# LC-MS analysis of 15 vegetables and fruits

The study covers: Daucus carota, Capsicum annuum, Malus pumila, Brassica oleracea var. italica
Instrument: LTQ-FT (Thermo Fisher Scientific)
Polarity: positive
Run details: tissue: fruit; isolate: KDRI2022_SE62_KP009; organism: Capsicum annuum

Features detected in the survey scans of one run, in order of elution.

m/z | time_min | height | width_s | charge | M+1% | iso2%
819.342 | 47.14 | 1.2e4 | 28 | - | - | -
741.406 | 47.20 | 1.3e5 | 21 | 1 | 46 | -
1204.561 | 47.20 | 1.2e5 | 16 | - | - | -
817.217 | 47.20 | 9.0e4 | 16 | - | - | -
697.343 | 47.20 | 8.9e4 | 16 | - | - | -
855.364 | 47.20 | 8.0e4 | 30 | 1 | 47 | -
837.354 | 47.20 | 7.6e4 | 38 | 1 | 38 | -
721.240 | 47.20 | 7.6e4 | 16 | - | - | -
1017.420 | 47.20 | 7.4e4 | 46 | 1 | 60 | -
999.409 | 47.20 | 6.7e4 | 41 | - | - | -
1035.425 | 47.20 | 6.6e4 | 41 | 1 | 45 | -
883.291 | 47.20 | 6.6e4 | 16 | - | - | -
390.248 | 47.20 | 6.5e4 | 12 | - | - | -
416.264 | 47.20 | 6.3e4 | 21 | - | - | -
581.260 | 47.20 | 5.2e4 | 19 | - | - | -
518.296 | 47.20 | 5.1e4 | 19 | - | - | -
595.352 | 47.20 | 4.4e4 | 34 | - | - | -
411.178 | 47.20 | 4.3e4 | 14 | - | - | -
873.377 | 47.20 | 3.8e4 | 58 | - | - | -
537.146 | 47.20 | 3.7e4 | 38 | - | - | -
1036.442 | 47.20 | 3.1e4 | 30 | - | - | -
404.264 | 47.20 | 3.1e4 | 16 | - | - | -
630.260 | 47.20 | 2.9e4 | 17 | - | - | -
395.204 | 47.20 | 2.7e4 | 14 | - | - | -
293.123 | 47.20 | 1.3e4 | 21 | - | - | -
625.299 | 47.28 | 8.6e4 | 14 | - | - | -
708.293 | 47.28 | 5.0e4 | 14 | - | - | -
535.109 | 47.28 | 3.8e4 | 20 | - | - | -
465.187 | 47.28 | 3.5e4 | 11 | - | - | -
195.088 | 47.28 | 1.4e4 | 106 | - | - | -
1131.508 | 47.34 | 1.0e5 | 17 | - | - | -
487.166 | 47.34 | 9.7e4 | 16 | - | - | -
921.474 | 47.34 | 7.4e4 | 14 | 1 | 49 | -
1177.478 | 47.34 | 4.0e4 | 14 | - | - | -
325.114 | 47.34 | 3.6e4 | 16 | - | - | -
1013.390 | 47.34 | 3.3e4 | 27 | - | - | -
204.087 | 47.34 | 1.3e4 | 99 | - | - | -
1080.560 | 47.37 | 9.1e4 | 23 | 1 | 65 | -
789.386 | 47.37 | 4.4e4 | 11 | - | - | -
535.180 | 47.37 | 3.9e4 | 14 | - | - | -
593.220 | 47.37 | 3.7e4 | 21 | - | - | -
1187.543 | 47.37 | 3.6e4 | 8 | - | - | -
391.135 | 47.37 | 2.9e4 | 17 | - | - | -
899.297 | 47.37 | 2.2e4 | 22 | - | - | -
395.099 | 47.37 | 2.1e4 | 14 | - | - | -
1027.343 | 47.37 | 1.8e4 | 11 | - | - | -
399.237 | 47.37 | 1.7e4 | 11 | - | - | -
905.484 | 47.42 | 2.3e4 | 12 | - | - | -
759.416 | 47.47 | 1.6e5 | 37 | 1 | 36 | -
1041.478 | 47.47 | 1.5e5 | 12 | 1 | 56 | -
1372.678 | 47.47 | 1.5e5 | 14 | 1 | 74 | -
1023.465 | 47.47 | 1.0e5 | 12 | 1 | 53 | -
595.348 | 47.47 | 1.0e5 | 15 | 1 | 34 | -
471.171 | 47.47 | 9.8e4 | 12 | - | - | -
637.266 | 47.47 | 7.3e4 | 17 | 1 | 40 | -
629.353 | 47.47 | 7.0e4 | 12 | - | - | -
287.237 | 47.47 | 5.6e4 | 15 | - | - | -
468.207 | 47.47 | 5.5e4 | 21 | - | - | -
269.226 | 47.47 | 5.1e4 | 15 | - | - | -
927.388 | 47.47 | 5.0e4 | 21 | - | - | -
482.258 | 47.47 | 5.0e4 | 17 | - | - | -
467.300 | 47.47 | 4.2e4 | 12 | - | - | -
433.295 | 47.47 | 3.7e4 | 15 | - | - | -
1084.545 | 47.47 | 3.1e4 | 29 | - | - | -
1000.415 | 47.47 | 3.1e4 | 39 | - | - | -
449.290 | 47.47 | 3.1e4 | 15 | - | - | -
611.341 | 47.47 | 3.0e4 | 19 | - | - | -
739.390 | 47.47 | 2.7e4 | 12 | - | - | -
451.305 | 47.47 | 2.6e4 | 13 | - | - | -
309.118 | 47.47 | 2.6e4 | 12 | - | - | -
861.416 | 47.47 | 2.5e4 | 22 | - | - | -
1083.551 | 47.47 | 2.3e4 | 32 | - | - | -
305.247 | 47.47 | 1.9e4 | 24 | - | - | -
789.784 | 47.47 | 1.8e4 | 23 | - | - | -
1203.529 | 47.52 | 1.0e5 | 10 | - | - | -
874.384 | 47.52 | 5.7e4 | 15 | - | - | -
748.642 | 47.52 | 3.8e4 | 30 | - | - | -
693.282 | 47.52 | 3.4e4 | 13 | - | - | -
479.120 | 47.52 | 2.5e4 | 13 | - | - | -
613.690 | 47.52 | 2.4e4 | 58 | - | - | -
772.169 | 47.52 | 2.4e4 | 12 | - | - | -
573.167 | 47.57 | 1.2e5 | 19 | - | - | -
1053.438 | 47.57 | 1.0e5 | 54 | 1 | 58 | 17
393.102 | 47.57 | 7.4e4 | 19 | - | - | -
643.334 | 47.57 | 6.3e4 | 24 | - | - | -
609.218 | 47.57 | 5.7e4 | 32 | 1 | 46 | -
301.216 | 47.57 | 5.2e4 | 19 | - | - | -
249.060 | 47.57 | 2.8e4 | 27 | - | - | -
319.226 | 47.57 | 2.7e4 | 19 | - | - | -
751.769 | 47.57 | 1.8e4 | 21 | - | - | -
926.418 | 47.57 | 1.5e4 | 31 | - | - | -
891.378 | 47.63 | 4.4e4 | 32 | - | - | -
563.187 | 47.63 | 3.8e4 | 24 | - | - | -
823.332 | 47.63 | 3.3e4 | 29 | - | - | -
789.449 | 47.63 | 3.1e4 | 26 | - | - | -
575.183 | 47.63 | 2.4e4 | 50 | 1 | 54 | -
717.208 | 47.63 | 2.4e4 | 54 | - | - | -
446.153 | 47.63 | 1.6e4 | 21 | - | - | -
303.050 | 47.69 | 1.2e5 | 23 | - | - | -
1189.550 | 47.69 | 6.0e4 | 36 | - | - | -
1187.537 | 47.78 | 1.6e5 | 20 | - | - | -
1014.422 | 47.78 | 1.4e5 | 37 | 1 | 39 | 15
773.393 | 47.78 | 9.4e4 | 20 | - | - | -
1015.415 | 47.78 | 6.2e4 | 26 | 1 | 35 | -
726.367 | 47.78 | 4.9e4 | 21 | - | - | -
614.283 | 47.78 | 4.0e4 | 71 | - | - | -
557.166 | 47.78 | 1.6e4 | 37 | - | - | -
1224.607 | 47.87 | 1.2e5 | 15 | - | - | -
333.191 | 47.87 | 9.6e4 | 15 | - | - | -
866.366 | 47.87 | 4.9e4 | 33 | - | - | -
555.158 | 47.87 | 4.6e4 | 40 | - | - | -
497.274 | 47.87 | 3.8e4 | 53 | - | - | -
779.277 | 47.87 | 3.0e4 | 16 | - | - | -
905.476 | 47.87 | 2.9e4 | 26 | - | - | -
941.320 | 47.87 | 2.6e4 | 25 | - | - | -
1071.049 | 47.95 | 1.3e5 | 19 | - | - | -
719.224 | 47.95 | 3.1e4 | 70 | - | - | -
629.349 | 47.95 | 2.0e4 | 35 | - | - | -
962.234 | 48.04 | 3.5e4 | 40 | - | - | -
476.196 | 48.04 | 3.0e4 | 35 | - | - | -
198.185 | 48.04 | 2.1e4 | 204 | - | - | -
512.270 | 48.12 | 1.1e5 | 17 | - | - | -
1349.593 | 48.12 | 1.1e5 | 26 | 1 | 54 | -
653.172 | 48.12 | 9.7e4 | 12 | - | - | -
922.467 | 48.12 | 6.1e4 | 46 | - | - | -
749.414 | 48.12 | 2.2e4 | 24 | - | - | -
479.263 | 48.18 | 6.8e4 | 41 | - | - | -
614.739 | 48.18 | 6.7e4 | 238 | - | - | -
597.364 | 48.18 | 6.3e4 | 21 | - | - | -
843.094 | 48.18 | 4.8e4 | 56 | - | - | -
461.253 | 48.18 | 4.4e4 | 41 | - | - | -
1263.590 | 48.18 | 3.9e4 | 21 | - | - | -
959.675 | 48.18 | 2.6e4 | 67 | - | - | -
789.782 | 48.18 | 2.4e4 | 35 | - | - | -
1035.411 | 48.18 | 1.6e4 | 45 | - | - | -
781.369 | 48.18 | 1.6e4 | 40 | - | - | -
849.332 | 48.24 | 3.8e4 | 25 | - | - | -
867.362 | 48.24 | 3.2e4 | 40 | - | - | -
985.389 | 48.24 | 3.1e4 | 30 | - | - | -
440.264 | 48.30 | 1.6e5 | 16 | - | - | -
753.231 | 48.30 | 1.3e5 | 20 | - | - | -
494.260 | 48.30 | 1.1e5 | 16 | - | - | -
573.166 | 48.30 | 8.8e4 | 20 | - | - | -
981.363 | 48.30 | 5.8e4 | 16 | - | - | -
703.352 | 48.30 | 4.8e4 | 25 | - | - | -
473.689 | 48.37 | 1.1e5 | 17 | - | - | -
772.411 | 48.45 | 7.5e4 | 25 | - | - | -
1070.550 | 48.45 | 4.7e4 | 53 | - | - | -
350.217 | 48.53 | 1.6e5 | 17 | - | - | -
488.154 | 48.53 | 9.5e4 | 20 | - | - | -
1085.537 | 48.60 | 1.5e5 | 12 | 1 | 58 | -
455.176 | 48.60 | 1.2e5 | 17 | - | - | -
1296.631 | 48.60 | 9.9e4 | 15 | 1 | 60 | -
417.300 | 48.60 | 9.2e4 | 22 | - | - | -
643.773 | 48.60 | 7.9e4 | 15 | - | - | -
612.645 | 48.60 | 7.8e4 | 92 | - | - | -
674.480 | 48.60 | 6.9e4 | 27 | - | - | -
649.220 | 48.60 | 6.8e4 | 29 | - | - | -
959.344 | 48.60 | 6.2e4 | 15 | - | - | -
725.412 | 48.60 | 5.3e4 | 12 | - | - | -
964.824 | 48.60 | 5.2e4 | 75 | - | - | -
511.220 | 48.60 | 5.1e4 | 15 | - | - | -
613.690 | 48.60 | 5.0e4 | 29 | - | - | -
846.069 | 48.60 | 4.7e4 | 48 | - | - | -
610.568 | 48.60 | 4.5e4 | 63 | - | - | -
829.290 | 48.60 | 4.0e4 | 15 | - | - | -
847.057 | 48.60 | 4.0e4 | 87 | - | - | -
745.537 | 48.60 | 2.9e4 | 43 | - | - | -
1183.489 | 48.66 | 1.6e5 | 12 | 1 | 58 | -
309.118 | 48.66 | 1.3e5 | 12 | - | - | -
891.385 | 48.66 | 1.1e5 | 17 | 1 | 40 | -
293.123 | 48.66 | 1.1e5 | 20 | - | - | -
325.113 | 48.66 | 1.0e5 | 15 | - | - | -
1083.524 | 48.66 | 9.8e4 | 12 | 1 | 57 | -
522.203 | 48.66 | 8.3e4 | 12 | - | - | -
489.183 | 48.66 | 8.0e4 | 12 | - | - | -
1021.426 | 48.66 | 7.0e4 | 25 | - | - | -
271.242 | 48.66 | 6.8e4 | 20 | - | - | -
747.089 | 48.66 | 6.5e4 | 65 | - | - | -
651.761 | 48.66 | 6.3e4 | 15 | - | - | -
855.364 | 48.66 | 6.2e4 | 25 | - | - | -
609.323 | 48.66 | 5.6e4 | 15 | - | - | -
435.150 | 48.66 | 5.5e4 | 12 | - | - | -
962.249 | 48.66 | 4.7e4 | 66 | - | - | -
581.371 | 48.66 | 4.0e4 | 15 | - | - | -
563.358 | 48.66 | 3.9e4 | 15 | - | - | -
591.306 | 48.66 | 2.9e4 | 11 | - | - | -
693.318 | 48.66 | 2.8e4 | 20 | - | - | -
562.949 | 48.66 | 2.7e4 | 20 | - | - | -
921.007 | 48.66 | 2.6e4 | 28 | - | - | -
433.291 | 48.66 | 1.5e4 | 20 | - | - | -
885.881 | 48.70 | 1.1e5 | 21 | - | - | -
823.405 | 48.70 | 1.1e5 | 8 | - | - | -
301.216 | 48.70 | 8.4e4 | 49 | - | - | -
319.226 | 48.70 | 6.4e4 | 28 | - | - | -
1124.122 | 48.70 | 3.0e4 | 37 | - | - | -
1053.447 | 48.70 | 2.8e4 | 38 | - | - | -
885.480 | 48.74 | 9.5e4 | 29 | - | - | -
885.278 | 48.74 | 4.8e4 | 25 | - | - | -
868.446 | 48.74 | 4.0e4 | 40 | - | - | -
